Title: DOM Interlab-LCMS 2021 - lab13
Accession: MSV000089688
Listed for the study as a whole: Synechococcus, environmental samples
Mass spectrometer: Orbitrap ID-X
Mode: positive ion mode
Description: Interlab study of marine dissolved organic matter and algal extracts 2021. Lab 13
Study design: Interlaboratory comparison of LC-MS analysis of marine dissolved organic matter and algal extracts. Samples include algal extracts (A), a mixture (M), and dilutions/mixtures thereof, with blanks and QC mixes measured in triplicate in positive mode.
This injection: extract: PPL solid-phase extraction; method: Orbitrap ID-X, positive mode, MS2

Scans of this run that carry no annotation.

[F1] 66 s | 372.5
73.1 8
75.1 78
83.1 17
85.1 50
87.1 16
97.1 12
99.1 16
101.2 9
111.2 27
113.1 9
127.2 18
129.2 22
141.2 100
145.2 10
147.2 13
155.2 47
159.2 19
159.2 12
173.2 16
177.3 13
201.2 9
287.4 9

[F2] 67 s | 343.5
85.1 1
136.2 1
193.3 2
237.3 2
247.4 3
251.4 2
253.4 4
255.4 8
282.4 6
283.4 7
284.4 2
293.4 2
297.4 11
297.4 7
310.4 7
311.4 3
328.5 8
343.5 100

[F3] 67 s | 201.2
57.0 5
60.1 4
70.1 19
73.0 4
81.2 7
84.1 4
95.2 7
114.1 15
116.1 42
123.2 7
132.1 100
134.1 5
142.1 4
150.1 19
151.2 5
156.1 5
160.1 31
178.1 4
178.2 9
201.3 7
201.3 5
201.3 4

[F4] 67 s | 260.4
74.1 30
83.1 41
85.1 22
98.2 25
99.1 27
110.2 24
111.2 44
126.2 27
128.2 24
129.2 29
131.1 13
134.2 25
138.2 23
139.2 19
146.8 15
152.2 35
166.3 29
169.2 13
182.3 23
184.3 45
244.4 100

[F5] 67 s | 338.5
74.1 32
81.1 3
85.1 9
88.2 15
98.2 17
105.2 15
116.2 10
118.2 29
127.2 3
130.2 12
142.2 11
144.2 22
160.3 94
169.2 3
174.3 15
204.3 14
306.5 42
320.5 27
338.5 19
338.5 100

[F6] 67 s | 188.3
55.1 18
57.1 10
60.1 54
69.1 3
72.1 32
83.1 50
84.1 29
85.1 100
86.1 18
110.2 18
111.2 70
126.2 10
128.2 54
129.2 25
146.2 25
170.2 18
188.3 18
188.3 20

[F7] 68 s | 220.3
60.1 17
69.1 2
83.1 14
84.1 9
85.1 20
88.2 11
97.1 2
98.2 11
111.2 19
112.2 8
115.1 2
128.2 16
146.2 7
156.3 14
170.2 10
176.2 2
177.2 3
188.3 14
188.3 17
220.3 16
220.4 100
220.4 20

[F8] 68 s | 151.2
67.1 5
79.1 4
87.1 8
89.1 100
91.1 3
93.2 3
95.1 3
95.2 4
96.1 5
98.6 9
105.1 3
105.2 6
107.2 3
114.1 5
123.2 11
128.1 3
132.1 3
133.2 3
151.2 8
151.2 16
151.2 7
151.3 10

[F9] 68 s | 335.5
59.1 9
85.1 7
97.1 6
127.2 8
128.2 10
130.2 10
134.2 10
135.2 6
162.3 33
173.5 15
174.3 12
194.3 10
303.5 13
304.4 11
304.5 19
317.5 12
335.5 22
335.5 31
335.5 100
335.6 43

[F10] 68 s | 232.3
69.1 10
83.1 35
84.1 44
85.1 27
98.2 51
104.2 16
111.2 62
112.2 16
123.2 9
126.2 43
128.2 16
129.2 26
140.2 47
150.1 25
168.1 27
172.3 16
200.3 11
232.3 39
232.3 20
232.3 36
232.4 100
232.4 25

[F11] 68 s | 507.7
98.0 1
99.9 1
103.1 1
126.2 2
168.2 1
173.5 5
213.3 2
269.4 3
293.4 1
297.4 1
315.4 2
328.5 2
330.5 1
346.5 2
347.5 5
361.5 38
362.5 5
490.6 1
490.7 1
507.6 2
507.7 100
507.8 2

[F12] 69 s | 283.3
68.1 6
81.2 4
83.1 7
83.2 4
95.2 6
97.1 3
109.2 4
111.2 100
122.2 5
193.3 4
195.2 5
242.3 16
251.3 11
251.3 4
265.4 6
283.3 30
283.4 5
283.4 5
283.4 19
283.4 6
283.4 18
283.5 7

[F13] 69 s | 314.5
73.1 31
85.1 43
97.1 47
103.1 20
111.2 13
115.2 52
127.2 100
133.2 37
139.2 26
149.2 46
151.2 26
157.2 16
169.2 16
173.5 26
199.3 20
211.3 26
229.3 88
247.3 22
265.4 83
314.5 29
314.5 55
314.5 54

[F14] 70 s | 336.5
83.1 7
84.1 8
85.1 9
96.1 11
98.2 7
111.2 7
116.2 8
123.2 3
126.2 16
127.2 7
144.2 7
144.2 10
146.8 4
146.9 3
162.3 100
174.3 8
273.1 4
304.5 51
336.5 32
336.5 64
336.5 60
336.6 9

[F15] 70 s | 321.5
85.1 13
135.2 39
136.2 12
161.2 32
173.5 38
177.2 33
193.3 83
194.3 69
195.3 44
235.3 100
253.4 86
271.4 35
281.3 14
289.4 45
290.4 55
303.5 41
321.4 46
321.5 88
321.5 85
321.5 69

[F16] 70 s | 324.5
60.1 10
74.1 14
84.1 14
85.1 8
87.1 24
97.1 5
98.2 12
115.2 7
115.2 9
127.2 8
130.2 66
139.2 5
146.2 20
167.2 3
260.4 12
274.4 13
292.4 100
306.5 9
324.5 15
324.5 72
324.5 45
324.5 15

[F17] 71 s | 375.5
138.2 22
146.8 9
146.9 6
223.8 6
238.9 6
244.3 13
245.4 17
256.4 19
257.4 37
258.4 29
284.4 14
286.4 12
289.1 10
311.4 38
312.2 7
312.4 17
316.4 24
317.4 46
332.5 100
333.5 17
343.5 29
361.5 33

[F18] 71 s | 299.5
69.1 31
70.1 23
72.2 23
81.2 29
83.1 61
85.1 29
86.2 22
93.2 27
111.2 27
112.2 37
116.2 24
128.2 48
173.5 100
173.5 23
178.3 27
182.3 38
210.3 22
227.1 37
237.1 24
238.1 37
255.1 52
283.4 50

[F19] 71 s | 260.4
101.1 1
122.2 7
124.2 5
136.2 7
137.2 1
150.2 4
152.2 25
154.2 1
154.2 12
156.2 1
160.3 9
164.2 7
182.3 15
186.3 7
200.3 9
212.3 5
214.3 33
224.3 13
242.3 4
260.4 100

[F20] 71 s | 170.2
55.1 26
56.0 22
69.1 6
82.1 35
83.1 100
84.1 82
86.1 23
98.2 17
110.2 47
110.2 17
111.2 63
115.1 71
126.2 17
128.2 88
129.1 25
138.1 5
138.2 21
147.1 15
170.2 29
170.3 22
170.3 46
170.3 35

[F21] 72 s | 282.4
69.1 4
97.1 12
99.1 5
103.1 3
111.2 12
127.2 12
139.2 5
170.2 5
173.5 8
182.3 4
187.2 16
219.3 3
241.3 10
242.1 3
264.4 4
267.3 12
282.4 30
282.4 5
282.4 22
282.4 100
282.5 18
282.5 5

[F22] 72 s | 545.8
146.9 2
173.5 2
260.4 38
261.4 5
286.4 100
287.4 25

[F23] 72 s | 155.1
55.1 2
67.1 6
73.0 95
81.2 5
91.0 79
95.1 2
95.1 7
109.1 18
109.2 3
114.1 100
123.1 2
127.2 2
132.1 59
137.2 5
150.1 3
155.1 9
155.3 12
155.3 4

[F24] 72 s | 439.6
71.1 7
84.1 8
85.1 5
97.1 5
104.2 6
111.2 7
126.2 38
138.2 26
144.2 13
146.8 5
168.2 15
169.2 5
186.3 21
204.3 31
275.4 10
293.4 19
407.6 19
421.5 6
422.5 7
439.6 11
439.6 100
439.7 5

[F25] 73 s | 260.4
93.1 1
94.2 4
101.1 1
122.2 7
124.2 5
136.2 7
137.2 1
150.2 5
152.2 25
154.2 1
154.2 13
160.3 8
164.2 8
182.3 15
186.3 7
200.3 8
212.3 6
214.3 32
224.3 14
260.4 100

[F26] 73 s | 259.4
70.1 33
116.2 67
136.2 23
137.2 6
152.2 79
154.2 6
154.2 50
155.1 7
160.3 30
173.1 7
173.5 24
182.3 48
186.3 28
200.3 26
212.3 22
214.3 100
224.3 43
242.3 32
259.4 31
259.4 20

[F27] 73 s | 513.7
83.1 11
85.1 13
97.1 16
126.2 15
131.2 13
138.2 15
146.2 26
160.3 34
168.2 10
173.5 12
174.3 12
181.2 12
199.3 14
204.3 29
217.3 15
235.3 12
261.4 14
287.4 29
477.6 12
495.7 51
496.7 20
513.7 100

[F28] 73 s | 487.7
75.1 2
81.2 3
84.3 2
85.1 5
100.4 2
111.2 4
126.2 2
127.2 4
129.2 2
138.5 3
173.5 19
244.3 2
260.6 3
327.6 5
351.8 3
363.4 3
387.3 2
453.6 3
487.7 4
487.7 100

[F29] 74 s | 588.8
123.8 2
126.2 4
164.2 4
173.5 20
174.2 3
194.3 3
200.3 3
204.3 5
204.3 4
224.3 4
233.3 5
246.3 4
293.4 73
294.4 9
329.5 3
343.5 6
361.5 11
544.2 2
570.8 15
571.8 7
588.8 100
588.9 5

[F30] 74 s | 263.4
74.1 43
84.1 16
85.1 4
93.1 4
102.2 58
122.1 5
126.2 11
136.2 11
139.2 6
153.2 19
162.2 89
164.2 3
167.2 24
173.5 9
195.3 44
220.4 10
231.3 11
245.3 15
263.4 51
263.4 100
263.4 25
263.4 13

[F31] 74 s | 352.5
73.1 16
75.1 100
83.1 16
85.1 36
87.1 17
98.2 16
101.2 22
111.2 12
126.2 11
129.2 11
160.3 19
173.5 17
173.5 21
176.3 12
194.3 16
221.1 9
231.1 10
249.1 25
309.2 15
322.5 16
337.4 17
337.5 13

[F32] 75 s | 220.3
60.1 13
83.1 10
84.1 9
85.1 7
86.1 12
110.2 23
111.2 8
115.1 2
128.2 22
138.1 1
146.2 16
152.2 8
170.2 14
188.3 33
190.2 1
202.3 8
220.3 5
220.3 16
220.4 100
220.4 11
220.4 7

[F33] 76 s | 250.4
85.1 2
97.1 2
99.1 3
100.2 6
105.1 6
124.2 8
126.2 10
128.2 8
138.2 16
160.3 10
168.1 2
204.3 9
218.3 10
232.3 18
232.3 7
232.4 7
250.3 6
250.4 33
250.4 13
250.4 100
250.4 27

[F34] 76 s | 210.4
85.1 6
115.1 6
118.2 10
126.2 5
128.1 6
129.1 8
136.2 5
146.2 29
150.2 8
150.3 5
151.2 5
164.2 5
164.3 5
192.3 11
192.3 8
195.3 24
210.3 7
210.3 62
210.3 29
210.3 6
210.4 100
210.4 5

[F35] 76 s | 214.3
91.0 13
94.2 9
132.1 37
132.1 100
136.2 6
140.2 6
150.1 41
150.1 6
150.1 22
154.2 7
155.1 59
164.3 11
173.1 12
173.2 45
182.3 8
196.3 6
214.3 32
214.3 12
214.3 8
214.4 45
214.4 22
214.5 10

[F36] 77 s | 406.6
85.1 5
126.2 12
128.2 8
138.2 15
140.2 6
152.2 7
154.2 4
160.3 7
170.2 7
173.5 8
173.5 20
174.3 100
175.3 6
188.3 10
194.3 6
277.0 4
317.8 4
333.4 4
384.5 4
389.5 7
406.6 18
406.6 84

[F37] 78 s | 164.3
56.1 56
61.1 34
87.1 6
88.1 5
100.1 10
104.2 36
106.1 2
107.2 4
116.2 8
118.2 6
118.2 4
120.2 2
123.2 3
123.2 2
136.2 2
146.2 23
147.2 17
164.2 2
164.2 9
164.2 4
164.3 100
164.3 6

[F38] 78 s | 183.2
57.0 14
73.0 20
81.2 2
91.0 11
95.2 3
109.2 2
114.1 100
119.1 2
119.1 5
123.2 7
132.1 55
137.1 2
142.1 11
142.1 2
151.2 2
155.1 9
160.1 19
183.2 2
183.3 2
183.3 2
183.3 2

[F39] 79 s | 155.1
67.1 4
73.0 82
81.2 4
91.0 66
95.1 4
95.1 5
95.2 2
99.1 3
109.1 9
109.2 2
114.1 100
114.2 9
123.1 3
132.1 22
155.1 2
155.2 3
155.3 2
155.3 4

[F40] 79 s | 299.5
138.2 2
146.9 1
164.0 1
185.3 3
193.3 2
224.3 11
225.3 12
239.4 6
252.4 14
253.4 12
254.1 2
255.3 9
259.3 3
267.4 2
277.2 2
281.4 2
284.4 13
291.9 1
299.4 2
299.5 100
299.5 2

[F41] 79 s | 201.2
57.0 5
73.0 4
81.2 8
95.2 9
114.1 18
116.1 39
119.2 4
123.2 11
130.2 5
132.1 100
133.1 3
134.1 5
138.1 4
139.2 4
142.1 4
150.1 20
151.2 8
156.1 4
160.1 31
178.1 4
178.2 9
201.3 6

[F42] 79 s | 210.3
57.1 4
115.1 2
118.2 3
126.2 7
136.2 4
136.2 2
146.2 9
147.1 2
150.2 3
154.2 4
164.2 3
164.3 2
173.5 4
192.3 4
192.3 3
194.3 2
195.3 33
210.3 2
210.3 100
210.3 3
210.4 45
210.4 3

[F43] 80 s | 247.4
55.1 7
69.1 3
72.2 100
84.1 71
85.1 5
104.2 13
118.2 59
130.2 19
144.2 6
146.9 3
170.2 6
184.3 34
197.1 4
202.3 7
207.1 10
225.2 24
229.3 10
230.3 20
247.4 49
247.4 24
247.4 49
247.4 16

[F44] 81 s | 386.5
75.1 6
83.1 10
85.1 20
87.1 8
97.1 4
99.1 7
111.2 11
113.1 14
127.2 11
129.2 7
131.2 12
145.2 6
155.2 100
156.2 5
159.2 5
169.2 5
173.2 43
173.5 5
173.5 7
191.2 11
301.4 5
386.5 4

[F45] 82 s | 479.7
84.1 4
98.2 4
109.1 2
126.2 21
138.2 100
139.2 4
144.2 19
146.3 10
168.2 31
169.2 4
173.5 12
186.3 46
204.3 86
205.3 8
276.4 6
462.6 4
463.6 2
479.6 4
479.7 4

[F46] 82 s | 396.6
85.1 5
97.1 4
100.2 10
126.2 25
138.2 100
139.2 9
146.8 4
146.9 5
146.9 4
158.2 12
168.2 48
170.2 8
173.5 8
174.3 8
186.3 12
200.3 16
204.3 8
218.3 36
252.0 4
379.5 13
396.6 12
396.6 20

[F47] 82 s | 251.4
55.1 2
59.1 14
97.1 1
99.1 1
101.2 12
123.2 17
146.2 4
161.3 30
173.5 4
188.1 1
189.3 16
206.1 3
207.3 3
215.3 4
233.3 18
233.4 6
234.3 3
251.3 3
251.4 100
251.4 27
251.4 25
251.4 6

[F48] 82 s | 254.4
85.1 2
87.1 2
97.1 1
99.1 1
112.2 5
127.2 1
155.2 2
173.1 2
173.5 2
180.3 2
187.2 2
195.3 2
198.3 13
208.3 1
214.2 1
236.3 2
236.4 1
236.4 2
254.4 3
254.4 20
254.4 100
254.5 2

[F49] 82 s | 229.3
55.1 3
81.2 10
82.1 50
95.2 15
109.2 26
109.2 10
110.2 100
127.2 48
128.2 28
133.2 12
151.2 45
152.2 37
169.3 83
173.5 15
211.3 43
229.3 18
229.4 12

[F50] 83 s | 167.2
57.0 9
57.1 6
79.1 5
85.0 100
93.2 7
103.1 27
105.2 3
107.2 9
109.2 6
121.1 8
121.2 3
121.2 5
125.2 5
139.2 5
144.1 3
149.2 4
149.2 7
149.3 5
167.2 6
167.2 7
167.3 8
167.3 13

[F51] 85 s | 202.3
55.1 24
60.1 34
69.1 6
83.1 84
85.0 6
96.2 26
97.2 56
98.2 32
99.1 100
100.2 36
110.2 25
111.2 46
116.1 9
124.2 29
125.2 51
132.1 20
133.1 5
142.2 54
202.3 65
202.3 53
202.3 46

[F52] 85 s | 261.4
69.1 6
82.1 15
84.1 17
85.0 3
97.1 4
98.2 25
101.1 13
110.2 34
127.2 14
146.9 4
151.2 15
152.2 22
169.3 42
172.2 57
183.3 15
197.3 13
211.3 42
229.3 35
243.4 35
244.3 5
261.4 100
261.4 37

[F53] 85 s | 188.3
55.1 6
60.1 8
69.1 4
82.1 14
83.1 34
84.1 27
84.2 6
86.1 10
97.1 3
98.2 9
110.2 16
111.2 62
112.2 9
114.2 8
126.2 14
128.2 100
130.2 11
170.2 37
174.2 3

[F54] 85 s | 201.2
73.0 7
81.2 12
93.2 5
95.2 10
105.2 4
114.1 16
115.1 4
116.1 17
123.2 16
132.1 100
133.1 5
134.1 7
139.2 6
142.1 5
150.1 56
151.2 8
156.1 8
160.1 23
173.2 10
178.1 7
178.2 23
201.3 8

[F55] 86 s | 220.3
80.1 9
83.1 8
84.1 11
85.1 1
86.1 8
111.2 15
112.2 10
115.1 2
120.2 32
126.2 8
128.2 28
170.2 26
174.3 10
188.3 6
202.3 6
220.3 1
220.3 11
220.4 100
220.4 33
220.4 10

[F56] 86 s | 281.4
81.2 3
95.2 3
119.2 3
122.2 7
123.2 19
146.8 2
146.9 2
173.5 3
189.1 1
194.1 4
217.2 2
245.4 33
246.4 2
249.3 3
263.4 5
263.4 38
264.3 2
264.4 3
281.3 3
281.4 19
281.4 100
281.5 9

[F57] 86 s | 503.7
74.2 6
79.3 6
85.1 11
87.1 6
90.9 6
97.1 7
111.2 12
127.2 9
130.4 5
145.2 6
146.3 7
147.2 5
152.2 5
163.2 8
166.3 8
173.5 45
177.3 7
259.4 7
309.4 7
471.7 10
503.7 8
503.7 100

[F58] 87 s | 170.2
55.1 14
56.0 3
56.1 5
60.1 4
69.1 3
82.1 23
83.1 59
84.1 17
86.1 12
93.1 2
98.2 7
100.2 5
110.2 22
111.2 74
115.1 10
128.2 100
129.1 3
152.2 7
170.2 10
170.3 7
170.3 11

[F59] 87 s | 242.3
116.1 21
132.1 100
133.2 4
134.1 9
141.2 3
150.1 54
150.2 5
160.1 57
173.2 9
173.5 5
173.5 7
178.2 75
182.3 4
182.3 4
194.3 8
201.2 8
206.3 4
224.4 5
242.3 71
242.4 22
242.4 4
242.4 19

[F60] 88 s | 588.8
173.5 8
173.5 31
210.3 6
222.3 57
223.3 7
224.3 61
225.3 9
235.3 7
238.3 24
239.3 7
242.3 7
347.5 26
460.6 8
488.7 24
489.7 8
502.7 7
520.7 59
521.7 27
552.8 28
553.8 9
570.8 8
588.8 100

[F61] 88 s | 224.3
57.0 8
58.1 3
73.0 6
79.1 4
91.0 4
91.1 2
93.2 11
98.1 9
114.1 100
121.2 6
132.1 16
138.1 3
142.1 55
150.2 3
156.1 3
160.1 22
165.2 8
192.2 2
224.3 2
224.3 2
224.4 29
224.4 17

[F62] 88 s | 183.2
57.0 14
73.0 18
81.2 2
91.0 10
95.2 3
114.1 100
119.1 7
123.2 6
132.1 54
137.1 2
142.1 12
155.1 7
160.1 19
183.3 2
183.3 4
183.3 3

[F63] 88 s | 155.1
51.1 7
65.1 5
67.1 5
69.1 3
73.0 85
79.1 3
81.2 3
91.0 67
95.1 3
95.1 6
109.1 9
109.1 4
109.2 4
114.1 100
114.2 7
125.1 2
127.2 3
132.1 21
155.2 6
155.2 2
155.2 4
155.3 4
